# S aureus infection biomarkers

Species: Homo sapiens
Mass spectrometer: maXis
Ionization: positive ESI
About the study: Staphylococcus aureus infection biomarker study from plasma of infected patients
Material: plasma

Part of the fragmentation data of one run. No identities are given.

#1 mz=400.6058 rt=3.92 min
++++, above 50% of base peak	143.0803, 160.0416
+++, 15-50%	114.0358, 115.0483, 162.0212
++, 4-15%	116.0168, 118.0639, 122.0260, 132.0426, 144.0837, 151.9823, 161.0440, 161.0699, 164.0357, 173.0699, 201.0638, 207.0764, 237.0347, 259.0726, 274.0647
+, below 4%	106.0642, 120.0110, 120.9932, 131.9917, 142.0319, 146.0588, 163.0229, 177.9994, 189.0653, 213.0625, 217.0589, 241.0294, 283.0399, 320.0675, 336.0650, 338.0811

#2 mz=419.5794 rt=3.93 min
++++, above 50% of base peak	114.0362, 143.0818, 160.0414
+++, 15-50%	162.0228, 167.0850, 290.0433, 316.0569, 334.0726
++, 4-15%	87.0246, 115.0411, 142.0320, 144.0840, 146.0576, 158.0776, 159.0751, 161.0452, 201.0850, 214.0391, 217.0469, 222.0383, 232.0379, 240.0621, 241.0291, 255.0483, 258.0779, 259.0829, 271.0435, 287.0589, 289.0518, 291.0646, 298.0535, 307.0640, 308.0609, 317.0917, 360.0562, 408.0000

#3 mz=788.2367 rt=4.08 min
++++, above 50% of base peak	208.0410, 271.0741
+++, 15-50%	143.0792, 160.0415, 166.0299, 182.0253, 225.0711, 234.0829, 333.0896, 445.1168, 487.1202
++, 4-15%	114.0373, 140.0131, 144.0813, 167.0334, 201.0640, 207.0799, 209.0455, 210.0365, 217.0632, 226.0741, 259.0787, 272.0753, 274.1071, 328.0645, 328.0962, 334.0984, 335.0849, 338.0717, 345.1450, 427.1061, 428.1033, 469.1219, 470.1155, 487.0722, 488.1244

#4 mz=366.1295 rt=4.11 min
++++, above 50% of base peak	106.0636, 114.0354, 160.0407
+++, 15-50%	118.0639, 146.0586, 173.0689, 178.0844, 201.0643, 213.0632, 259.0698, 333.0897
++, 4-15%	87.0248, 91.0532, 107.0667, 130.0630, 142.0286, 145.0741, 157.0740, 158.0587, 161.0426, 162.0362, 163.0845, 174.0575, 185.0686, 187.0521, 200.0358, 202.0658, 206.0789, 214.0697, 217.0633, 218.0238, 233.0918, 241.0592, 255.1121, 287.0808, 305.0945

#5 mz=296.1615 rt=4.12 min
++++, above 50% of base peak	124.0736, 164.0703, 211.1210, 285.1586
+++, 15-50%	110.0594, 125.0822, 132.0811, 136.0753, 180.1040, 212.1265, 225.1350, 226.1479, 269.1293, 270.1327, 271.1375, 283.1448, 284.1501
++, 4-15%	98.0952, 106.0577, 148.0640, 149.0919, 159.0893, 182.0960, 210.1165, 213.1356, 223.1315, 224.1323, 225.1000, 227.1254, 239.1156, 239.1492, 240.1226, 257.1354, 265.1331, 282.1331, 286.1628

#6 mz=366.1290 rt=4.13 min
++++, above 50% of base peak	106.0629, 114.0355, 160.0411
+++, 15-50%	118.0630, 146.0590, 173.0696, 178.0841, 201.0651, 213.0642, 259.0706
++, 4-15%	87.0251, 91.0537, 107.0675, 115.0393, 130.0636, 142.0296, 145.0733, 154.0315, 157.0758, 158.0577, 161.0444, 162.0391, 163.0856, 174.0532, 185.0696, 187.0523, 200.0372, 202.0684, 206.0811, 214.0673, 217.0652, 218.0264, 233.0903, 287.0858, 289.0938, 333.0882

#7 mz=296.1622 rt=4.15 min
++++, above 50% of base peak	124.0738, 136.0742, 211.1214, 225.1378, 285.1599
+++, 15-50%	96.0816, 110.0594, 164.0703, 212.1300, 269.1267, 270.1337, 271.1421, 283.1462, 286.1614
++, 4-15%	106.0636, 125.0802, 126.0867, 165.0658, 166.0852, 180.1011, 181.1037, 196.0987, 199.0397, 208.1128, 210.1151, 213.1365, 222.1197, 224.1332, 226.1399, 227.1521, 238.1455, 239.1542, 264.1255, 265.1325, 282.1341, 284.1485

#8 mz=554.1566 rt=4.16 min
++++, above 50% of base peak	143.0797, 160.0416
+++, 15-50%	114.0357, 201.0654, 259.0712, 333.0892, 457.0836
++, 4-15%	106.0640, 115.0469, 132.0423, 144.0814, 161.0423, 162.0389, 173.0698, 177.0304, 177.9979, 191.0788, 207.0733, 213.0647, 217.0641, 241.0315, 241.0591, 274.0672, 287.0830, 293.0602, 298.0504, 320.0676, 334.0938, 336.0652, 338.0781, 376.0914, 458.0841, 514.1088
+, below 4%	146.0594, 202.0636, 218.0256

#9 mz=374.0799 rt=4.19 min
++++, above 50% of base peak	159.0542
+++, 15-50%	104.0495, 114.0354, 117.0576, 160.0411, 215.0461, 239.1176, 255.1088, 313.1558
++, 4-15%	169.0387, 183.0794, 188.0732, 197.0829, 216.0403, 225.0794, 226.1035, 227.0759, 236.1008, 241.0964, 242.1108, 251.1187, 252.0906, 254.1401, 256.1130, 269.1294, 279.1096, 281.1276, 283.1069, 284.1155, 285.1604, 297.1245, 298.1340, 299.1356, 311.1364, 325.1251, 339.1338

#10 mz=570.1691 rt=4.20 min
++++, above 50% of base peak	160.0407
+++, 15-50%	106.0628, 114.0343, 143.0829, 161.0453, 165.0623, 173.0648, 177.0337, 201.0671, 217.0636, 259.0721, 298.0477, 333.0904, 352.1194, 430.1029
++, 4-15%	107.0678, 146.0570, 153.9982, 158.0816, 159.0783, 171.0462, 174.0606, 178.0920, 183.0810, 188.0718, 194.0823, 200.0358, 206.0781, 213.0658, 241.0299, 241.0635, 288.0920, 293.0555, 334.0942, 386.0851, 431.1073

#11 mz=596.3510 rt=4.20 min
++++, above 50% of base peak	344.1713, 345.1768
+++, 15-50%	343.1639, 469.2555, 470.2646
++, 4-15%	285.1554, 346.1777, 468.2502, 471.2630, 593.3322, 594.3351, 596.3494
+, below 4%	160.0408, 166.0874, 180.0993, 472.2647

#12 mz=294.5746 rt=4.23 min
++++, above 50% of base peak	143.0795, 199.0381, 217.0488
+++, 15-50%	114.0343, 181.0242
++, 4-15%	91.0535, 108.0817, 115.0494, 116.0372, 118.0320, 118.0640, 140.0375, 144.0834, 145.0786, 146.0571, 169.0449, 169.1016, 172.0054, 173.0731, 180.0514, 187.0731, 189.0561, 190.0187, 198.0412, 201.0628, 208.0285, 210.0196, 211.1192, 218.0531, 221.0418, 228.0271, 235.0599, 240.0738, 246.0456, 260.0512, 265.0573

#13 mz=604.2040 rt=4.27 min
++++, above 50% of base peak	526.2261
+++, 15-50%	223.0667, 328.1277, 373.1471, 445.1664, 494.1984, 527.2285, 604.2021
++, 4-15%	165.0636, 197.0896, 224.0687, 240.0923, 245.0878, 326.1464, 352.1262, 356.1221, 374.1512, 446.1758, 495.2093, 526.1598, 528.2291, 560.2061
+, below 4%	173.0665, 180.1019, 188.0705, 217.0563, 255.1089, 271.0688, 277.0871, 294.1276, 295.1171, 299.1317, 328.0824, 329.1277, 358.1703, 486.1975

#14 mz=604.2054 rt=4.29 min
++++, above 50% of base peak	526.2259
+++, 15-50%	223.0671, 328.1249, 373.1465, 445.1697, 494.1985, 527.2262
++, 4-15%	165.0636, 179.0753, 197.0900, 245.0942, 277.0892, 299.1404, 326.1450, 329.1287, 352.1322, 356.1197, 374.1442, 446.1632, 528.2349, 560.2159, 604.2004
+, below 4%	143.0800, 167.0823, 199.0979, 240.1064, 258.1097, 301.1517, 317.1451, 326.1064, 334.1018, 409.1544, 430.1074, 454.1611, 457.1902, 471.1201

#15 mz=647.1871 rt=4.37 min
++++, above 50% of base peak	143.0806, 160.0407
+++, 15-50%	106.0638, 114.0356, 241.0325, 299.1403, 325.1145, 333.0912, 338.0765, 457.0900
++, 4-15%	100.0715, 144.0813, 146.0595, 151.9796, 161.0452, 162.0425, 173.0713, 201.0652, 213.0686, 217.0470, 217.0675, 248.1349, 255.1129, 259.0423, 259.0668, 281.1227, 285.1175, 289.1004, 298.0530, 320.0706, 329.1064, 336.0675, 345.1421, 431.1058, 458.0906, 514.1083

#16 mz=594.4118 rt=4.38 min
++++, above 50% of base peak	343.1663, 344.1693
+++, 15-50%	204.1348, 337.2513, 558.4012, 594.4097
++, 4-15%	112.0736, 141.1004, 142.9405, 143.0862, 147.1086, 151.0766, 177.1082, 198.0841, 235.1019, 255.2134, 295.2354, 299.1497, 301.1614, 313.1545, 314.1569, 337.1201, 342.1615, 345.1679, 366.2826, 369.1482, 394.2728, 415.1414, 440.1833, 467.2087, 467.2432, 468.2491, 471.2733, 540.3832, 559.3749, 577.4161

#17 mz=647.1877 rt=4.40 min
++++, above 50% of base peak	143.0806, 160.0415
+++, 15-50%	106.0641, 114.0374, 217.0617, 333.0894, 336.0610, 457.0808, 514.1055
++, 4-15%	99.0866, 132.0466, 144.0800, 146.0577, 161.0445, 161.0712, 174.0623, 177.9981, 180.1032, 200.0370, 201.0651, 248.1398, 255.1132, 274.1137, 299.1306, 300.1362, 301.1162, 315.1292, 325.1199, 338.0757, 376.0947, 401.3050, 458.0873, 472.3026, 499.1942, 644.0127, 647.1796

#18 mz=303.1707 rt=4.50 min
++++, above 50% of base peak	164.0690, 180.1000
+++, 15-50%	120.0788, 124.0746, 134.0956, 136.0749
++, 4-15%	80.0514, 107.0774, 125.0731, 126.0909, 128.0662, 135.1017, 138.0901, 143.0884, 162.0947, 172.9608, 179.0902, 182.0805, 183.0796, 185.0469, 225.1282, 227.1208, 244.0939, 269.1317, 272.0923, 287.1336, 288.1310

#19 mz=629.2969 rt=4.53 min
++++, above 50% of base peak	255.1129, 329.1469
+++, 15-50%	180.0995, 202.0827, 256.1107, 283.1091, 299.1356, 313.1535, 315.1336, 315.1683, 325.1476
++, 4-15%	136.0703, 173.0804, 204.0613, 205.0706, 206.0803, 224.1062, 227.1217, 241.0930, 267.1116, 298.1473, 300.1413, 303.1709, 314.1597, 316.1412, 316.1708, 317.1411, 326.1570, 327.1615, 330.1471, 357.1463, 401.3089, 407.1625, 439.1758, 486.2533, 487.2538

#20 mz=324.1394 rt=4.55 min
++++, above 50% of base peak	180.1003, 256.0497
+++, 15-50%	181.1043, 210.0463, 220.0293, 228.0551, 238.0381
++, 4-15%	89.0175, 97.0535, 110.0972, 120.0767, 121.0852, 124.0743, 136.0783, 138.0893, 155.0777, 163.0352, 174.0274, 192.0319, 202.0801, 221.0336, 229.0532, 239.0384, 240.0515, 258.0625, 261.0559, 274.0561

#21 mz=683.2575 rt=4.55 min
++++, above 50% of base peak	190.0857, 192.0994, 315.0953, 317.1133, 333.1412, 461.1533
+++, 15-50%	188.0682, 191.0852, 193.1053, 194.1196, 205.0945, 231.1135, 233.0896, 266.0991, 271.1046, 299.1042, 299.1372, 301.1523, 303.1689, 315.1288, 316.1045, 443.1479, 448.3088, 467.2088, 511.1973, 529.2081
++, 4-15%	172.0781, 309.2592, 318.1119, 319.1901, 343.1633, 355.2586, 358.1382, 512.2057, 530.2219, 569.2042

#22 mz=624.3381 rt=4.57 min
++++, above 50% of base peak	622.0287
++, 4-15%	309.2563, 477.9881, 540.0048, 558.0156
+, below 4%	355.2607, 393.9691, 395.2917, 413.9743, 431.3134, 448.3051, 455.9868, 475.9948, 541.0066

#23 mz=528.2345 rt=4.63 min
++++, above 50% of base peak	299.1376
+++, 15-50%	115.0371, 255.1118, 267.1104, 300.1398, 321.2535, 326.1244, 327.1334, 339.2629, 413.1693, 414.2973, 441.1672, 443.1750, 528.2342
++, 4-15%	149.1283, 210.1153, 215.1725, 225.1029, 227.1142, 243.1727, 273.1203, 282.1285, 283.1116, 285.1186, 286.1243, 301.1498, 309.2612, 328.1308, 329.1428, 355.2576, 363.1307, 381.1435, 409.1412, 411.1478, 425.1698, 442.1695

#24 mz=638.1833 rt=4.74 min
++++, above 50% of base peak	143.0799, 160.0412, 461.3231
+++, 15-50%	132.0417, 320.0644, 333.0904, 336.0617, 338.0792, 457.0853, 462.3282
++, 4-15%	114.0347, 116.0312, 122.0282, 144.0826, 151.9825, 161.0446, 177.9987, 201.0669, 207.0742, 217.0543, 241.0303, 241.0621, 259.0728, 274.0645, 301.1330, 334.0914, 339.0899, 376.0963, 411.0797, 458.0851, 459.0753
+, below 4%	173.0673, 189.0559, 218.0180, 292.0696, 412.0749

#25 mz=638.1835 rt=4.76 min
++++, above 50% of base peak	143.0802, 160.0417
+++, 15-50%	114.0356, 333.0929, 336.0624, 338.0770, 457.0829, 461.3244
++, 4-15%	132.0442, 144.0833, 146.0592, 164.0797, 177.0263, 177.9973, 201.0638, 217.0593, 241.0305, 259.0706, 274.0634, 286.0813, 293.0561, 301.1322, 320.0669, 334.0881, 353.1534, 376.0974, 411.0817, 429.1577, 431.1804, 458.0961, 459.0754, 462.3322, 516.2269, 616.1029
+, below 4%	243.0366, 301.1599

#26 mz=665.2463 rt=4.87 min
++++, above 50% of base peak	188.0675, 315.0951, 315.1332
+++, 15-50%	187.0842, 205.1000, 229.0930, 233.0900, 316.0993, 317.1102, 425.1284, 443.1466, 488.2648, 506.2793, 511.1930, 529.2067
++, 4-15%	172.0740, 189.0721, 190.0851, 215.0825, 230.1005, 231.1126, 232.0850, 269.0844, 299.1009, 299.1424, 301.1191, 316.1317, 325.1153, 333.1103, 441.1643, 489.2741, 528.1953, 530.2176, 546.2134, 587.2108, 665.2556

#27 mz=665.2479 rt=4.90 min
++++, above 50% of base peak	315.0949, 315.1331
+++, 15-50%	188.0722, 205.0933, 215.0786, 233.0942, 291.0937, 299.1374, 316.0995, 316.1341, 317.1087, 511.1920
++, 4-15%	162.0554, 187.0887, 206.0959, 232.0800, 255.1091, 269.0915, 271.1082, 283.1132, 298.1222, 299.1041, 313.1545, 317.1526, 325.1111, 333.1051, 333.1563, 339.1218, 359.1276, 443.1486, 445.1854, 506.2720, 529.2077, 530.2120, 587.2175, 622.0301

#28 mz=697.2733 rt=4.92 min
++++, above 50% of base peak	190.0850, 329.1135, 333.1425
+++, 15-50%	188.0681, 191.0804, 205.0940, 233.0905, 271.1076, 317.1154, 330.1123, 475.1703, 511.1981, 529.1995
++, 4-15%	115.0384, 164.0913, 172.0742, 174.0887, 194.1171, 207.1107, 216.1019, 217.0947, 231.1110, 299.1035, 299.1364, 301.1206, 315.1370, 318.1142, 331.1283, 334.1433, 341.1044, 357.1577, 359.1353, 457.1563, 493.1779, 530.2131, 601.2318

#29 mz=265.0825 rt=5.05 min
++++, above 50% of base peak	167.0843
+++, 15-50%	152.0606, 165.0688, 166.0757
++, 4-15%	168.0878
+, below 4%	153.0684

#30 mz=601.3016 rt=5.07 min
++++, above 50% of base peak	167.0836, 476.2172, 477.2218, 478.2284
+++, 15-50%	168.0858, 299.1352, 313.1554, 390.1763, 404.1971, 418.2078, 445.1984, 479.2385, 599.2845
++, 4-15%	165.0665, 267.1099, 285.1224, 287.1318, 297.1197, 300.1419, 301.1496, 314.1485, 315.1704, 331.1658, 332.1662, 344.1755, 346.1912, 372.1620, 405.1906, 416.1921, 417.1956, 419.2195, 446.2061, 447.2057, 582.2593, 583.2603, 601.2961

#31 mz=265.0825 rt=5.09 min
++++, above 50% of base peak	167.0844
+++, 15-50%	152.0605, 165.0686, 166.0743
++, 4-15%	153.0639, 168.0875

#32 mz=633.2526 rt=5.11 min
++++, above 50% of base peak	299.1357
+++, 15-50%	255.1109, 300.1369, 301.1162, 633.2560
++, 4-15%	162.0860, 190.0819, 205.0957, 239.1171, 281.1301, 283.1107, 284.1113, 286.1278, 301.1483, 302.1203, 315.1317, 326.1241, 327.1361, 399.1569, 427.1442, 428.1511, 429.1566
+, below 4%	187.0818, 207.1076, 217.1005, 241.0946, 271.1070, 271.1382, 285.1264, 288.1454, 297.1186, 317.1100, 325.1105, 369.1428, 411.1494, 430.1686

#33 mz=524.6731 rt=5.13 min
++++, above 50% of base peak	160.0398
+++, 15-50%	106.0621, 114.0348, 173.0682, 201.0632, 259.0690, 333.0904
++, 4-15%	142.0288, 154.0271, 161.0446, 162.0382, 163.0813, 166.0880, 167.0815, 191.0778, 200.0337, 202.0735, 208.1062, 213.0611, 217.0603, 241.0621, 248.1015, 260.0703, 285.1221, 287.0814, 305.1181, 334.0934, 335.0724, 410.1814
+, below 4%	146.0559, 175.0839, 185.0680, 279.1143, 289.0950, 324.1390, 333.0440

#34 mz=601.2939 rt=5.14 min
++++, above 50% of base peak	299.1362, 476.2139, 477.2230, 478.2301
+++, 15-50%	285.1223, 300.1408, 301.1544, 313.1533, 387.3216, 404.1947, 418.2081
++, 4-15%	141.0174, 215.1778, 227.1140, 243.1125, 267.1094, 271.1345, 286.1275, 297.1222, 311.1342, 331.1586, 344.1685, 346.1893, 351.3026, 360.2049, 369.3133, 370.3076, 388.3235, 433.2315, 445.1992, 479.2330, 486.2623, 582.2421, 583.2569, 599.2828, 601.2991

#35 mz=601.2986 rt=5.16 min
++++, above 50% of base peak	369.3123, 387.3244, 476.2138, 477.2184
+++, 15-50%	135.1199, 141.0167, 215.1807, 255.2090, 299.1340, 311.1375, 313.1523, 314.1572, 344.1683, 351.3068, 360.2000, 370.3193, 404.1948, 433.2347, 478.2279
++, 4-15%	109.0984, 149.1358, 159.1187, 189.1641, 203.1794, 241.1889, 257.2234, 267.1113, 285.1140, 297.1195, 300.1361, 352.3108, 388.3312, 403.1864, 418.2071, 459.2073, 601.2939

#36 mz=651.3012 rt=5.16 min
++++, above 50% of base peak	299.1376, 441.1633, 443.1779
+++, 15-50%	164.0692, 194.1180, 196.0967, 300.1385, 301.1506, 315.1732, 327.1333, 413.1783, 442.1712, 444.1789, 445.1953, 528.2321
++, 4-15%	115.0388, 136.0768, 283.1126, 285.1227, 287.1392, 288.1455, 289.1423, 301.1149, 317.1507, 317.1872, 326.1279, 329.1396, 341.1102, 351.1335, 353.1527, 383.1662, 425.1732, 446.1942, 459.1809, 529.2382, 530.2359

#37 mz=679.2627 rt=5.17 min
++++, above 50% of base peak	315.1340, 329.1087
+++, 15-50%	115.0373, 188.0723, 233.0890, 330.1064
++, 4-15%	120.0779, 159.0925, 160.0630, 174.0935, 187.0850, 190.0832, 205.0994, 207.1091, 256.1076, 269.0862, 297.0840, 297.1259, 301.1412, 305.1133, 314.1511, 316.1349, 317.1420, 317.1673, 329.1595, 331.1168, 347.1186, 349.1339, 382.1629, 455.1810, 511.1973, 528.1974, 529.1932, 538.2324, 601.2240, 645.2625

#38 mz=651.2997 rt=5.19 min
++++, above 50% of base peak	301.1540, 443.1796, 445.1962
+++, 15-50%	194.1172, 299.1387, 302.1584, 315.1632, 327.1307, 329.1453, 385.1661, 413.1665, 444.1844, 446.2013, 530.2463
++, 4-15%	115.0386, 164.0692, 196.0993, 209.1259, 233.0906, 234.1137, 255.1111, 288.1418, 289.1518, 303.1312, 313.1555, 315.1363, 316.1355, 317.1463, 328.1373, 331.1659, 353.1535, 395.1611, 415.1716, 427.1870, 441.1647, 531.2551

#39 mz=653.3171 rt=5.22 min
++++, above 50% of base peak	301.1550, 443.1826, 445.1938
+++, 15-50%	299.1359, 329.1429, 331.1622, 385.1744, 413.1714, 415.1866, 444.1895, 446.1996, 530.2516, 531.2545, 653.3203
++, 4-15%	164.0701, 180.1024, 194.1172, 285.1204, 289.1529, 300.1449, 302.1568, 303.1288, 303.1754, 315.1686, 317.1469, 317.1873, 318.1517, 328.1449, 357.1059, 367.1581, 399.1951, 411.1569, 427.1804, 441.1685, 450.1432, 651.4238

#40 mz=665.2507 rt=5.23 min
++++, above 50% of base peak	313.1539, 315.0970
+++, 15-50%	188.0683, 205.0996, 233.0919, 299.1393, 300.1376, 315.1331, 441.1684
++, 4-15%	162.0546, 187.0859, 190.0875, 229.0968, 230.1038, 231.1121, 232.0816, 243.1167, 253.0940, 255.1081, 271.1034, 283.1072, 291.0971, 297.0864, 299.0983, 301.1145, 314.1555, 316.0963, 316.1369, 327.1309, 333.1049, 339.1365, 341.1180, 511.2010, 529.2092, 531.2231, 587.2159
